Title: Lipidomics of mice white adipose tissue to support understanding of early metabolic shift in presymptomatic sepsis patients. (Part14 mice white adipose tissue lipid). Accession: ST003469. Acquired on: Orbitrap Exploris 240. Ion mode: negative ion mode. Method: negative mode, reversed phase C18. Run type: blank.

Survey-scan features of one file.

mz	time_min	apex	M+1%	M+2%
209.834	1.77	1.9e5	-	-
579.083	1.78	3.1e5	32	-
606.038	1.79	5.0e5	49	38
371.066	1.79	1.9e5	-	-
207.976	1.79	1.2e5	-	-
219.845	1.80	6.6e5	-	-
445.078	1.80	6.1e5	30	-
256.955	1.80	6.1e5	-	-
221.842	1.80	4.9e5	-	-
485.963	1.80	3.1e5	25	11
506.050	1.80	3.1e5	36	58
471.940	1.80	2.2e5	24	97
229.874	1.80	1.9e5	-	-
531.952	1.80	1.9e5	35	64
490.003	1.80	1.8e5	27	-
440.119	1.80	1.7e5	-	-
478.092	1.80	1.0e5	-	-
479.974	1.80	1.0e5	-	-
210.950	1.81	7.4e5	-	-
541.980	1.81	4.1e5	30	53
440.027	1.81	3.5e5	41	24
516.079	1.81	3.4e5	52	21
341.049	1.81	2.7e5	-	-
552.009	1.81	2.7e5	35	26
203.087	1.81	2.4e5	-	-
299.002	1.81	2.0e5	-	-
523.056	1.81	1.5e5	40	-
487.125	1.81	1.3e5	47	-
442.115	1.81	1.3e5	-	-
489.086	1.81	1.2e5	-	-
500.032	1.81	1.1e5	-	-
475.935	1.81	1.0e5	-	-
607.077	1.82	7.2e5	50	35
636.031	1.82	4.0e5	49	31
581.994	1.82	3.3e5	44	57
563.069	1.82	2.9e5	43	34
655.060	1.82	2.7e5	54	34
673.985	1.82	2.3e5	66	71
225.897	1.82	2.2e5	-	-
239.949	1.82	2.0e5	-	-
229.920	1.82	1.9e5	-	-
449.043	1.82	1.7e5	40	-
357.013	1.82	1.7e5	30	-
571.965	1.82	1.6e5	35	83
629.998	1.82	1.6e5	33	-
665.953	1.82	1.6e5	-	-
663.958	1.82	1.3e5	-	-
592.023	1.82	1.3e5	-	-
521.082	1.82	1.1e5	-	-
594.015	1.82	1.1e5	-	-
626.002	1.83	8.8e5	50	64
447.062	1.83	3.4e5	43	30
661.978	1.83	2.4e5	47	40
257.819	1.83	1.6e5	-	-
700.021	1.83	1.5e5	66	85
231.917	1.83	1.3e5	-	-
710.049	1.83	1.2e5	59	-
653.081	1.83	1.1e5	-	-
672.007	1.85	1.4e5	57	-
207.837	1.86	4.8e5	-	-
655.976	1.88	1.1e6	48	58
637.053	1.88	7.7e5	48	31
645.948	1.88	4.4e5	44	98
666.005	1.88	3.6e5	65	43
217.866	1.89	2.5e5	-	-
204.974	1.90	1.5e5	-	-
255.822	1.91	1.5e5	-	-
261.892	1.93	1.3e5	-	-
303.939	1.94	1.4e5	-	-
577.085	1.97	1.0e6	41	-
596.009	1.97	9.4e5	50	62
585.981	1.97	5.9e5	-	-
587.978	1.97	5.4e5	33	-
607.039	1.97	1.9e5	-	-
700.971	1.98	3.1e5	65	-
684.006	1.99	4.8e5	-	-
738.015	1.99	3.2e5	-	-
695.976	2.00	1.1e6	52	106
371.065	2.00	9.7e5	39	-
299.026	2.00	9.4e5	-	-
722.009	2.00	7.1e5	58	-
730.039	2.00	6.6e5	72	47
203.074	2.00	6.0e5	-	-
623.109	2.00	4.7e5	40	92
667.116	2.00	4.5e5	47	-
719.090	2.00	4.3e5	73	-
665.064	2.00	4.3e5	-	-
696.110	2.00	4.3e5	47	-
201.071	2.00	3.4e5	-	-
372.901	2.00	3.0e5	-	-
1184.170	2.00	3.0e5	66	-
666.993	2.00	2.8e5	-	-
739.017	2.00	2.8e5	67	-
615.119	2.00	2.3e5	-	-
714.033	2.00	2.1e5	-	-
1183.170	2.00	1.7e5	-	-
310.870	2.00	1.6e5	-	-
632.816	2.00	1.3e5	-	-
665.154	2.00	1.2e5	-	-
607.137	2.01	1.2e6	46	41
561.131	2.01	1.2e6	52	30
699.970	2.01	7.1e5	-	-
675.024	2.01	6.6e5	51	-
683.005	2.01	6.1e5	-	-
695.110	2.01	5.3e5	-	-
748.044	2.01	4.8e5	62	35
669.033	2.01	4.0e5	-	-
606.139	2.01	3.8e5	-	-
626.105	2.01	3.5e5	44	-
686.006	2.01	3.4e5	41	-
507.121	2.01	3.3e5	45	-
625.030	2.01	3.0e5	-	-
1158.167	2.01	2.5e5	99	-
285.065	2.01	2.5e5	-	-
227.495	2.01	2.4e5	-	-
810.015	2.01	2.3e5	-	-
681.023	2.01	2.3e5	-	-
694.034	2.01	2.2e5	-	-
697.047	2.01	2.2e5	-	-
560.134	2.01	2.1e5	-	-
706.004	2.01	2.0e5	-	-
447.064	2.01	2.0e5	-	-
1170.196	2.01	1.9e5	-	-
521.082	2.01	1.6e5	-	-
638.833	2.01	1.3e5	-	-
664.061	2.02	5.8e5	-	-
658.004	2.02	5.3e5	54	-
1122.193	2.02	5.2e5	99	-
635.059	2.02	4.6e5	-	-
685.003	2.02	4.2e5	-	-
666.060	2.02	3.0e5	-	-
359.083	2.02	2.5e5	-	-
693.135	2.02	2.1e5	-	-
618.057	2.02	2.0e5	-	-
1204.167	2.02	1.8e5	-	-
694.109	2.02	1.6e5	-	-
1125.270	2.02	1.5e5	-	-
649.089	2.02	1.4e5	-	-
665.992	2.03	6.3e5	-	-
701.085	2.03	5.8e5	57	61
678.061	2.03	4.8e5	43	-
724.007	2.03	1.7e5	67	-
720.010	2.04	9.1e5	65	-
668.032	2.04	7.0e5	-	-
693.034	2.04	3.8e5	-	-
651.032	2.04	1.5e5	-	-
695.031	2.04	1.4e5	-	-
489.829	2.04	1.3e5	-	-
1034.241	2.04	1.1e5	-	-
523.062	2.05	7.6e5	44	39
889.369	2.05	5.2e5	72	53
727.104	2.05	1.9e5	68	-
474.192	2.06	3.4e5	36	-
321.904	2.06	1.3e5	-	-
702.000	2.08	3.8e5	54	79
712.029	2.08	2.0e5	-	-
713.031	2.08	1.7e5	-	-
685.076	2.08	1.3e5	-	-
341.049	2.10	2.3e5	-	-
230.766	2.10	1.3e5	-	-
204.974	2.10	1.3e5	-	-
638.052	2.10	1.1e5	-	-
210.950	2.11	5.7e5	-	-
219.845	2.11	5.6e5	-	-
596.009	2.11	4.8e5	40	62
577.084	2.11	4.6e5	49	-
207.837	2.11	3.3e5	-	-
221.842	2.11	3.2e5	-	-
585.981	2.11	2.4e5	-	-
587.978	2.11	2.2e5	-	-
229.874	2.11	1.5e5	-	-
655.976	2.11	1.5e5	-	-
229.920	2.11	1.3e5	-	-
645.948	2.11	1.2e5	-	-
257.819	2.11	1.2e5	-	-
261.892	2.11	1.1e5	-	-
209.834	2.11	1.1e5	-	-
255.822	2.11	1.1e5	-	-
215.868	2.12	3.0e5	-	-
493.242	2.12	2.5e5	-	-
606.038	2.12	2.2e5	-	-
217.865	2.12	1.9e5	-	-
299.002	2.12	1.6e5	-	-
502.138	2.12	1.1e5	-	-
494.105	2.13	8.7e5	23	-
458.128	2.13	5.0e5	-	-
452.139	2.13	3.0e5	-	-
239.949	2.13	1.8e5	-	-
488.116	2.13	1.7e5	-	-
477.141	2.13	1.6e5	-	-
523.061	2.14	9.7e5	48	33
466.160	2.14	3.9e5	-	-
731.508	2.14	1.1e5	-	-
595.101	2.15	1.1e6	58	33
542.179	2.15	3.0e5	28	-
734.106	2.15	2.3e5	31	-
448.064	2.15	1.8e5	-	-
474.192	2.16	7.7e5	27	5
604.150	2.16	6.3e5	29	-
752.510	2.16	6.0e5	39	11
